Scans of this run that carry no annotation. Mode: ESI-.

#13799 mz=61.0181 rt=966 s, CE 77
60.9932 8
61.0181 999

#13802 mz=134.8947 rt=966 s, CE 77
55.8916 33
99.9260 137
107.1185 43
134.8946 999

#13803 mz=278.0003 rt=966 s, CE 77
68.6339 969
94.0463 748
96.2465 999
141.5037 921
216.8886 924

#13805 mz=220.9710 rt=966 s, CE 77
52.5711 377
124.7377 390
142.2997 386
178.9842 999
199.4178 391

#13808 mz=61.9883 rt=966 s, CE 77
45.9935 68
61.9884 999

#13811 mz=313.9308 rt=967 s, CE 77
55.6125 109
61.9883 999
74.5520 80

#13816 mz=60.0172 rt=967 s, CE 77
60.0172 999

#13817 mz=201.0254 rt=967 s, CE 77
59.0139 999
157.0358 67

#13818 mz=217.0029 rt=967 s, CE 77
59.0139 999
139.0807 44
174.9925 272
217.0054 59

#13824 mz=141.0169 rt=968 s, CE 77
59.0139 999

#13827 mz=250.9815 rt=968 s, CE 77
50.0980 706
55.3430 711
110.0144 680
111.0263 737
178.9833 999
241.5633 709

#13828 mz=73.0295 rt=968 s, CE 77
64.0068 71
73.0296 999

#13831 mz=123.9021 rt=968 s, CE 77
42.0561 80
66.0353 95
90.6708 83
94.1921 71
103.6718 85
123.9022 999

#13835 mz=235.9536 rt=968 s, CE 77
59.0139 999
72.9502 323
114.8438 339

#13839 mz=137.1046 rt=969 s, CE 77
45.2743 168
92.4513 141
137.1045 999

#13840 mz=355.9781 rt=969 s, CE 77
61.9886 999
163.0149 225
167.1547 200
199.9558 223

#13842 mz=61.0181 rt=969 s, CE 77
60.9933 8
61.0181 999

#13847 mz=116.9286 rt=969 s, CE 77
59.0133 19
73.0295 129
99.9258 393
116.9286 999

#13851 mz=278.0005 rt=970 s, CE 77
52.4405 729
61.9884 999
64.7252 681
100.3075 737
120.4678 676
126.6896 769
158.0624 708

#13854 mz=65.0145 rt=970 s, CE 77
40.9878 62
65.0146 999

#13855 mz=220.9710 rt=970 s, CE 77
86.9132 299
127.0385 280
178.9847 999
208.1366 277

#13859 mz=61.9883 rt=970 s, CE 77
45.9935 71
61.9884 999

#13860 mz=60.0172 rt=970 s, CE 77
60.0172 999

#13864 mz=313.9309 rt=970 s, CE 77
61.9884 999
73.3313 85
85.3424 80
124.1449 87
166.6835 84
277.5681 88

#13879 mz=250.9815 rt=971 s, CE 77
55.8103 984
80.5470 903
102.3586 999
120.8625 915
123.3993 964
132.5847 894
171.2551 920

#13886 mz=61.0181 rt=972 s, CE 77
60.9931 6
61.0181 999

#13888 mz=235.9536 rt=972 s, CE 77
59.0139 999
142.8857 597
220.5409 417

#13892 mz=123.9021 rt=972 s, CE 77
58.9514 79
94.0297 84
123.9021 999

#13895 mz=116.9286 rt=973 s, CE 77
59.0136 22
73.0295 103
99.9259 413
116.9286 999

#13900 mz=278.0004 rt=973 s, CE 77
61.9884 999
69.9586 481
70.3231 479
95.0436 476
131.2152 455
157.7138 604
163.5208 606
198.2735 469

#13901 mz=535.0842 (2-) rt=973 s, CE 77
166.6989 859
182.7694 865
218.7173 867
346.2685 999
723.4270 933

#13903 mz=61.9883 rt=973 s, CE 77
45.9935 69
61.9884 999

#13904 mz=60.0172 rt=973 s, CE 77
60.0173 999

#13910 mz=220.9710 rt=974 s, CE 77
50.7807 315
76.7702 358
125.4989 312
160.2771 303
178.9845 999
202.9180 348
203.6709 345

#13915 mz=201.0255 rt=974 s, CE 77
59.0139 999
157.0355 68
201.0264 87

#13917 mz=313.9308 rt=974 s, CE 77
61.9884 999
182.1112 89
231.6352 88
248.0226 93

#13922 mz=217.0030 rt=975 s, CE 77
59.0138 999
89.0910 54
174.9926 321
217.0027 70

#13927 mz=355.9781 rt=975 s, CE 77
50.3594 202
54.6667 203
61.9882 999
79.1524 195
114.4106 208
248.7809 213
315.4813 212

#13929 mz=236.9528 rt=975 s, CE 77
99.9256 365
116.9284 999

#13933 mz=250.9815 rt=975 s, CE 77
56.0283 885
75.6267 901
81.1058 983
111.8392 999

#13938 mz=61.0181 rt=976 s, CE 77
61.0181 999

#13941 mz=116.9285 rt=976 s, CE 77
73.0295 69
88.1005 19
99.9259 388
116.9286 999

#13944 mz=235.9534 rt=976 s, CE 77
55.8961 314
59.0138 999
90.3075 414
131.9607 421
137.2753 356
163.3857 369

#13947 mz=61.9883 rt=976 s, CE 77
45.9935 60
61.9884 999

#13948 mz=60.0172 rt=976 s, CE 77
59.0139 5
60.0172 999

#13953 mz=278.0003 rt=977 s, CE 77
61.9884 999
91.1169 635
155.1429 741
199.8307 667

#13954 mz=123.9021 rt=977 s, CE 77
54.5431 86
63.1916 88
66.0351 125
67.3542 68
94.0297 95
123.9022 999

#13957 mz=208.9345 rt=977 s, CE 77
57.8495 879
74.8800 999
96.1056 981
116.4813 832

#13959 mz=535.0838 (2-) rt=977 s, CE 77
115.9658 799
134.0346 808
143.7230 894
157.0025 774
170.6066 772
192.0492 776
201.3231 771
266.2132 793
281.4017 799
288.2635 795
328.9314 840
379.0638 787
474.2226 830
594.0358 999
597.9240 904
629.1901 799
641.4506 822
645.8817 809
663.4433 772
677.4147 781
709.5268 783
943.4829 895

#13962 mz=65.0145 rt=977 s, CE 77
48.9314 67
65.0146 999

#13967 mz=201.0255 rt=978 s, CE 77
59.0139 999
157.0355 60
201.0257 55

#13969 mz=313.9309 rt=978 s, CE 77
58.5701 96
61.9885 999
64.8460 99
103.8756 120
284.3664 103

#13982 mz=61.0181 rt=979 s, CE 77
60.9931 8
61.0181 999

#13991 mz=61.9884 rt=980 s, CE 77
45.9935 73
61.9884 999

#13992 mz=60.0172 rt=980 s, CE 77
60.0173 999

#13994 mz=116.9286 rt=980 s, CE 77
73.0294 73
99.9259 395
116.9287 999

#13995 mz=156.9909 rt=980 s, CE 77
59.0139 999
72.2481 105
92.6852 105
101.3701 104

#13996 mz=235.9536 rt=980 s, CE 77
50.1018 547
59.0139 999
90.9877 488
172.0917 520
200.5853 469

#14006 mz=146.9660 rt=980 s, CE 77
41.0223 49
58.0411 51
61.9884 999
69.2144 55
73.1477 60
80.2272 56
125.3146 62

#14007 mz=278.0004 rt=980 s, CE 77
70.6241 804
94.1327 999
150.0028 906
181.3686 994
207.1139 951

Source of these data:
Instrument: Thermo Orbitrap Exploris 240
Preparation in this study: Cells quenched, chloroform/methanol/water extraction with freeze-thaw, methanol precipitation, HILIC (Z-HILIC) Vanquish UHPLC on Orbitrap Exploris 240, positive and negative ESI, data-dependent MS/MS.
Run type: pooled QC
Sample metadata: material: Bacterial cells
Dataset: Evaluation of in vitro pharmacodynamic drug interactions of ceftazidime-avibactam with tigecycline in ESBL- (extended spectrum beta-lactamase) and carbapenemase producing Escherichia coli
